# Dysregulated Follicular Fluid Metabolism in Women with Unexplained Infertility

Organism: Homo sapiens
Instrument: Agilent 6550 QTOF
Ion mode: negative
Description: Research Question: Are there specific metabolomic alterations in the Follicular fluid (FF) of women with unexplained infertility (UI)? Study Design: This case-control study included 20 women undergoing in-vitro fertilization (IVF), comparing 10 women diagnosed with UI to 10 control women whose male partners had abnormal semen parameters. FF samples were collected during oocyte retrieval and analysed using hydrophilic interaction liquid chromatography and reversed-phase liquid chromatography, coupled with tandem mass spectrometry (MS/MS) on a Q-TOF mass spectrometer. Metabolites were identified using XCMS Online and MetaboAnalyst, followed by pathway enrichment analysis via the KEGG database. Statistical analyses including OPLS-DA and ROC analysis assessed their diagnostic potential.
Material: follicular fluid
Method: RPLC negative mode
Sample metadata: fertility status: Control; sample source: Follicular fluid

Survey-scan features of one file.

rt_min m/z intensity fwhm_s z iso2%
6.37 248.990 1.3e3 14 - -
6.37 170.985 1.3e3 40 - -
6.37 471.000 1.1e3 42 - -
6.37 459.139 1.0e3 41 - -
6.37 258.997 1.0e3 35 - -
6.37 206.988 8.0e2 29 - -
6.37 552.997 7.0e2 22 - -
6.37 226.990 6.6e2 27 - -
6.37 327.214 6.5e2 19 - -
6.37 221.001 6.3e2 14 - -
6.37 130.925 4.4e2 10 - -
6.40 465.005 1.2e3 18 - -
6.40 531.003 1.0e3 24 - -
6.40 115.919 1.0e3 49 - -
6.40 461.078 8.4e2 39 - -
6.40 311.183 8.0e2 29 - -
6.40 166.993 7.4e2 90 - -
6.40 557.003 7.4e2 17 - -
6.40 297.043 7.3e2 12 - -
6.40 181.007 6.2e2 14 - -
6.40 381.178 5.4e2 37 - -
6.40 155.908 4.2e2 11 - -
6.43 334.993 1.6e3 48 - -
6.43 426.212 1.6e3 32 - -
6.43 497.266 1.5e3 56 - -
6.43 451.001 1.3e3 41 - -
6.43 499.265 7.3e2 12 - -
6.43 238.989 7.2e2 15 - -
6.43 201.101 7.1e2 79 - -
6.47 396.995 1.9e3 65 - -
6.47 306.994 1.5e3 28 - -
6.47 268.988 1.2e3 27 - -
6.47 262.994 1.0e3 42 - -
6.47 438.137 9.1e2 43 - -
6.47 487.084 8.9e2 87 - -
6.47 451.169 8.2e2 49 - -
6.47 609.022 6.0e2 19 - -
6.47 401.085 5.4e2 27 - -
6.47 142.949 5.3e2 15 - -
6.51 449.169 2.1e3 36 - -
6.51 362.993 1.8e3 62 - -
6.51 282.985 1.4e3 27 - -
6.51 555.013 1.0e3 15 - -
6.51 256.983 8.7e2 12 - -
6.51 212.995 7.2e2 59 - -
6.51 489.090 5.6e2 13 - -
6.51 213.013 5.1e2 20 - -
6.51 611.006 5.0e2 17 - -
6.55 140.950 9.1e2 114 - -
6.55 110.907 8.0e2 42 - -
6.55 406.901 7.0e2 37 - -
6.55 377.084 5.7e2 31 - -
6.59 437.134 2.6e3 54 - -
6.59 328.991 1.4e3 36 - -
6.59 383.186 1.4e3 17 - -
6.59 192.890 1.3e3 76 - -
6.59 503.009 1.3e3 15 - -
6.59 260.991 9.5e2 76 - -
6.59 176.923 6.9e2 42 - -
6.59 430.131 6.2e2 25 - -
6.59 264.780 4.3e2 22 - -
6.59 314.880 4.2e2 31 - -
6.62 230.985 1.6e3 28 - -
6.62 481.011 1.4e3 21 - -
6.62 508.997 1.1e3 22 - -
6.62 551.008 1.0e3 50 - -
6.62 230.861 8.2e2 69 - -
6.62 431.184 7.9e2 14 - -
6.62 140.917 7.6e2 113 - -
6.62 601.018 7.2e2 20 - -
6.62 407.140 5.1e2 18 - -
6.62 373.181 5.0e2 18 - -
6.62 158.987 4.8e2 8 - -
6.62 352.047 4.0e2 13 - -
6.64 226.866 1.4e3 96 - -
6.64 424.152 1.2e3 34 - -
6.64 164.993 9.1e2 58 - -
6.64 158.891 8.9e2 39 - -
6.64 589.299 8.7e2 21 - -
6.64 152.993 8.5e2 42 - -
6.64 236.895 7.9e2 87 - -
6.64 431.224 7.0e2 34 - -
6.64 450.173 7.0e2 32 - -
6.64 629.020 4.7e2 20 - -
6.69 429.126 2.2e3 43 - -
6.69 481.160 2.1e3 92 1 -
6.69 310.991 1.7e3 106 - -
6.69 483.041 1.1e3 20 - -
6.69 571.017 9.3e2 11 - -
6.69 641.018 5.0e2 24 - -
6.72 529.008 1.4e3 43 - -
6.72 224.995 1.1e3 65 - -
6.72 479.071 1.0e3 14 - -
6.72 194.080 9.3e2 142 - -
6.72 589.019 8.4e2 8 - -
6.76 344.997 1.5e3 11 - -
6.76 312.996 1.2e3 53 - -
6.76 439.132 1.1e3 56 - -
6.76 210.995 1.1e3 53 - -
6.76 377.254 1.0e3 27 - -
6.76 559.015 1.0e3 41 - -
6.76 579.018 9.9e2 23 - -
6.76 598.999 7.1e2 17 - -
6.76 178.882 5.2e2 24 - -
6.79 163.838 1.9e3 268 - -
6.79 404.996 1.8e3 67 - -
6.79 278.990 1.3e3 64 - -
6.79 236.989 1.2e3 32 - -
6.79 297.044 8.5e2 10 - -
6.79 168.991 7.6e2 41 - -
6.79 621.027 6.7e2 17 - -
6.79 202.923 6.6e2 29 - -
6.79 421.248 6.5e2 14 - -
6.79 281.064 6.1e2 8 - -
6.79 301.116 5.9e2 21 - -
6.79 178.923 5.9e2 13 - -
6.79 631.007 5.6e2 26 - -
6.79 599.249 5.5e2 19 - -
6.79 222.848 4.8e2 21 - -
6.79 633.027 4.6e2 22 - -
6.81 161.841 2.4e3 164 - -
6.81 304.987 2.2e3 75 - -
6.81 158.917 1.5e3 143 - -
6.81 302.984 1.5e3 14 - -
6.81 258.996 1.1e3 11 - -
6.81 583.012 1.1e3 38 - -
6.81 256.985 9.7e2 16 - -
6.81 175.838 8.5e2 67 - -
6.81 309.170 5.9e2 19 - -
6.81 128.034 3.9e2 14 - -
6.83 383.177 2.1e3 11 - -
6.83 366.986 1.8e3 19 - -
6.83 482.995 1.6e3 14 - -
6.83 286.991 1.6e3 143 - -
6.83 230.992 1.5e3 21 - -
6.83 294.995 1.1e3 14 - -
6.83 337.232 6.7e2 19 - -
6.83 241.180 5.5e2 16 - -
6.83 168.948 5.1e2 16 - -
6.83 186.874 5.0e2 9 - -
6.87 353.045 2.9e3 108 - -
6.87 521.009 1.4e3 61 - -
6.87 245.002 8.8e2 21 - -
6.87 321.014 8.2e2 19 - -
6.87 257.001 7.8e2 14 - -
6.87 258.920 6.6e2 19 - -
6.87 432.010 6.3e2 29 - -
6.90 330.989 2.1e3 69 - -
6.90 198.952 1.7e3 43 - -
6.90 272.992 1.2e3 31 - -
6.90 226.993 1.1e3 50 - -
6.90 144.990 8.0e2 73 - -
6.90 262.782 7.8e2 16 - -
6.90 643.025 5.8e2 14 - -
6.90 333.201 4.6e2 20 - -
6.95 511.287 3.1e3 29 1 -
6.95 509.272 2.1e3 27 1 -
6.95 713.471 2.0e3 10 - -
6.95 422.999 1.9e3 109 - -
6.95 286.989 1.5e3 16 - -
6.95 334.988 1.4e3 14 - -
6.95 320.993 1.4e3 35 - -
6.95 132.919 1.0e3 200 - -
6.95 198.999 6.2e2 13 - -
6.99 383.183 2.6e3 26 - -
6.99 148.889 1.8e3 125 - -
6.99 583.253 1.3e3 44 - -
6.99 224.992 1.2e3 21 - -
6.99 483.158 9.4e2 76 - -
6.99 607.021 8.3e2 36 - -
6.99 522.257 7.6e2 19 - -
6.99 325.198 7.4e2 42 - -
6.99 483.075 7.0e2 31 - -
6.99 627.011 6.7e2 29 - -
6.99 141.868 6.0e2 16 - -
6.99 406.907 5.8e2 27 - -
6.99 417.217 5.3e2 15 - -
7.03 295.046 2.5e3 138 - -
7.03 378.992 2.1e3 74 - -
7.03 277.141 1.9e3 70 - -
7.03 543.012 1.5e3 17 - -
7.03 156.920 1.2e3 140 - -
7.03 160.915 1.0e3 29 - -
7.03 176.884 7.0e2 28 - -
7.03 215.030 6.5e2 37 - -
7.03 432.001 6.0e2 26 - -
7.03 281.061 6.0e2 13 - -
7.03 145.007 5.3e2 22 - -
7.08 298.990 1.5e3 29 - -
7.08 337.051 1.2e3 70 - -
7.08 477.054 9.8e2 32 - -
7.08 274.993 9.1e2 15 - -
7.08 514.282 9.0e2 29 - -
7.08 677.314 8.6e2 25 - -
7.08 645.006 7.5e2 23 - -
7.08 648.247 6.6e2 25 - -
7.08 482.160 6.5e2 27 - -
7.08 453.129 6.3e2 18 - -
7.08 210.897 6.0e2 40 - -
7.08 200.924 5.4e2 55 - -
7.11 296.993 1.5e3 106 - -
7.11 222.997 1.0e3 116 - -
7.11 234.997 9.4e2 18 - -
7.11 206.987 8.5e2 25 - -
7.11 207.003 6.1e2 37 - -
7.11 482.270 6.0e2 20 - -
7.11 216.096 5.6e2 15 - -
7.11 142.947 5.2e2 29 - -
7.17 495.006 1.8e3 76 - -
7.17 284.992 1.6e3 108 - -
7.17 190.890 1.5e3 142 - -
7.17 226.866 1.2e3 74 - -
7.17 505.088 1.1e3 37 - -
7.17 176.926 9.0e2 20 - -
7.17 118.028 7.9e2 95 - -
7.17 327.215 6.9e2 34 - -
7.17 677.025 5.7e2 18 - -
7.17 158.985 5.4e2 20 - -
7.20 386.990 2.7e3 120 - -
7.20 487.297 2.7e3 36 1 -
7.20 579.017 1.8e3 26 - -
7.20 278.986 1.6e3 47 - -
7.20 244.985 1.4e3 67 - -
7.20 260.991 1.2e3 43 - -
7.20 627.021 1.1e3 12 - -
7.20 977.442 1.0e3 27 - -
7.20 975.426 6.7e2 15 - -
7.20 493.280 5.5e2 30 - -
7.25 607.263 2.8e3 31 1 -
7.25 430.996 2.6e3 53 - -
7.25 394.992 2.4e3 162 - -
7.25 152.882 2.2e3 169 - -
7.25 358.990 2.1e3 62 - -
7.25 328.987 2.0e3 37 - -
7.25 653.267 1.7e3 29 1 -
7.25 338.994 1.7e3 67 - -
7.25 240.990 1.4e3 30 - -
7.25 250.992 1.0e3 28 - -
7.25 158.892 8.8e2 37 - -
7.25 164.996 7.8e2 34 - -
7.29 280.988 2.0e3 21 - -
7.29 246.996 1.7e3 91 - -
7.29 318.990 1.7e3 64 - -
7.29 313.231 1.6e3 22 - -
7.29 270.999 1.0e3 30 - -
7.29 297.043 9.7e2 23 - -
7.29 307.189 7.0e2 27 - -
7.29 663.024 7.0e2 16 - -
7.29 755.135 4.9e2 15 - -
7.34 342.986 2.5e3 67 - -
7.34 539.010 1.7e3 41 - -
7.34 141.888 1.4e3 137 - -
7.34 128.995 1.0e3 162 - -
7.34 657.018 7.9e2 26 - -
7.34 132.989 7.1e2 102 - -
7.34 341.230 6.0e2 43 - -
7.38 581.236 2.4e3 65 1 -
7.38 390.993 2.4e3 66 - -
7.38 436.999 2.2e3 68 - -
7.38 495.288 2.1e3 32 - -
7.38 314.985 1.8e3 45 - -
7.38 527.008 1.8e3 39 - -
7.38 312.995 1.4e3 28 - -
7.38 455.156 1.1e3 59 - -
7.38 383.155 1.1e3 24 - -
7.38 197.002 8.9e2 30 - -
7.38 165.835 6.9e2 80 - -
7.44 456.998 2.3e3 78 - -
7.44 496.298 1.5e3 38 - -
7.44 236.992 1.3e3 13 - -
7.44 613.350 8.5e2 19 - -
7.44 188.996 8.2e2 45 - -
7.44 661.016 8.0e2 17 - -
7.44 417.070 6.9e2 43 - -
7.44 591.315 6.1e2 16 - -
7.44 772.454 5.8e2 19 - -
7.44 352.055 5.3e2 31 - -
7.48 374.991 3.0e3 156 - -
7.48 501.005 2.3e3 68 - -
7.48 631.236 2.1e3 27 1 -
7.48 268.992 1.5e3 83 - -
7.48 429.260 9.1e2 24 - -
7.48 505.078 6.5e2 15 - -
7.51 546.292 2.4e3 33 1 41
7.51 150.860 1.5e3 126 - -
7.51 320.986 1.2e3 18 - -
7.51 202.992 1.2e3 98 - -
7.51 301.118 1.1e3 31 - -
7.51 297.040 1.1e3 33 - -
7.51 208.985 8.1e2 77 - -
7.55 412.994 3.0e3 141 - -
7.55 508.259 2.5e3 28 - -
7.55 326.989 2.0e3 185 - -
7.55 230.987 1.8e3 43 - -
7.55 272.996 1.4e3 18 - -
7.55 320.188 1.3e3 62 - -
7.55 558.205 8.6e2 22 - -
7.55 267.194 7.9e2 40 - -
7.55 564.222 6.9e2 18 - -
7.61 388.994 2.0e3 252 - -
7.61 624.336 1.9e3 28 1 -
7.61 298.988 1.6e3 20 - -
7.61 420.247 1.2e3 74 - -
7.61 186.997 1.1e3 142 - -
7.61 453.143 1.0e3 50 - -
7.61 330.920 8.1e2 31 - -
7.61 209.002 7.0e2 34 - -
7.61 174.920 6.2e2 47 - -
7.65 400.996 3.1e3 184 - -
7.65 519.005 2.6e3 158 - -
7.65 487.006 2.4e3 107 - -
7.65 446.999 2.3e3 99 - -
7.65 350.995 1.9e3 168 - -
7.65 507.264 1.8e3 28 - -
7.65 112.984 1.6e3 132 - -
7.65 465.166 1.0e3 35 - -
7.65 653.022 9.2e2 47 - -
7.69 444.994 2.9e3 116 - -
7.69 352.991 2.7e3 51 - -
7.69 292.985 2.0e3 54 - -
7.69 627.372 1.1e3 25 - -
7.69 691.025 8.6e2 12 - -
7.69 283.136 8.2e2 40 - -
7.75 438.994 2.9e3 218 - -
7.75 432.996 2.8e3 162 - -
7.75 390.989 2.4e3 120 - -
7.75 384.992 2.3e3 211 - -
7.75 298.994 2.0e3 68 - -
7.75 364.991 1.9e3 171 - -
7.75 129.891 1.2e3 137 - -
7.75 361.234 9.5e2 29 - -
7.80 378.988 2.6e3 71 - -
7.80 543.003 2.4e3 269 - -
7.80 282.981 1.9e3 44 - -
7.80 220.984 1.8e3 126 - -
7.80 250.143 9.7e2 40 - -
7.80 158.892 8.9e2 50 - -
7.80 351.223 8.0e2 22 - -
7.80 297.205 7.3e2 22 - -
7.84 505.004 3.1e3 93 - -
7.84 533.008 2.9e3 67 - -
7.84 396.992 2.8e3 222 - -
7.84 476.998 2.7e3 159 - -
7.84 466.996 2.6e3 165 - -
7.84 406.992 2.6e3 138 - -
7.84 426.993 2.3e3 153 - -
7.84 561.012 2.2e3 59 - -
7.84 332.993 1.9e3 30 - -
7.84 198.953 1.7e3 89 - -
7.84 653.013 1.5e3 15 - -
7.84 288.991 1.5e3 103 - -
7.84 276.990 1.5e3 84 - -
7.84 659.023 1.4e3 36 - -
7.84 570.289 1.3e3 50 - -
7.84 285.206 1.2e3 54 - -
7.84 173.840 1.1e3 113 - -
7.84 425.199 9.2e2 23 - -
7.84 168.989 7.0e2 62 - -
7.88 315.250 2.8e3 27 - -
7.88 529.002 2.7e3 207 - -
7.88 442.995 2.6e3 82 - -
7.88 348.990 2.6e3 163 - -
7.88 507.219 2.5e3 62 - -
7.88 553.007 2.3e3 55 - -
7.88 528.261 2.0e3 28 1 -
7.88 370.994 1.9e3 157 - -
7.88 639.021 1.6e3 46 - -
7.88 190.992 1.5e3 125 - -
7.88 146.986 1.4e3 129 - -
7.88 203.797 1.0e3 169 - -
7.88 257.002 8.2e2 20 - -
7.93 309.203 3.2e3 40 - -
7.93 472.998 2.9e3 160 - -
7.93 166.832 2.9e3 153 - -
7.93 531.005 2.9e3 113 - -
7.93 354.990 2.6e3 187 - -
7.93 458.995 2.4e3 136 - -
7.93 340.989 2.4e3 148 - -
7.93 402.990 2.1e3 86 - -
7.93 230.990 1.7e3 22 - -
7.93 194.987 1.2e3 109 - -
7.93 258.989 1.1e3 40 - -
7.93 594.291 1.0e3 32 - -
7.93 707.030 9.0e2 27 - -
7.93 379.245 8.1e2 39 - -
7.93 550.011 6.8e2 32 - -
7.93 586.015 5.6e2 21 - -
7.98 443.276 3.0e3 35 1 -
7.98 535.002 2.9e3 105 - -
7.98 372.991 2.8e3 151 - -
7.98 470.997 2.8e3 247 - -
7.98 637.016 1.9e3 38 - -
7.98 262.994 1.4e3 49 - -
7.98 164.994 9.4e2 55 - -
8.00 398.991 3.2e3 94 - -
8.00 452.995 3.0e3 139 - -
8.00 132.883 2.9e3 185 - -
8.00 464.997 2.5e3 192 - -
8.00 478.998 2.5e3 185 - -
8.00 176.833 2.3e3 83 - -
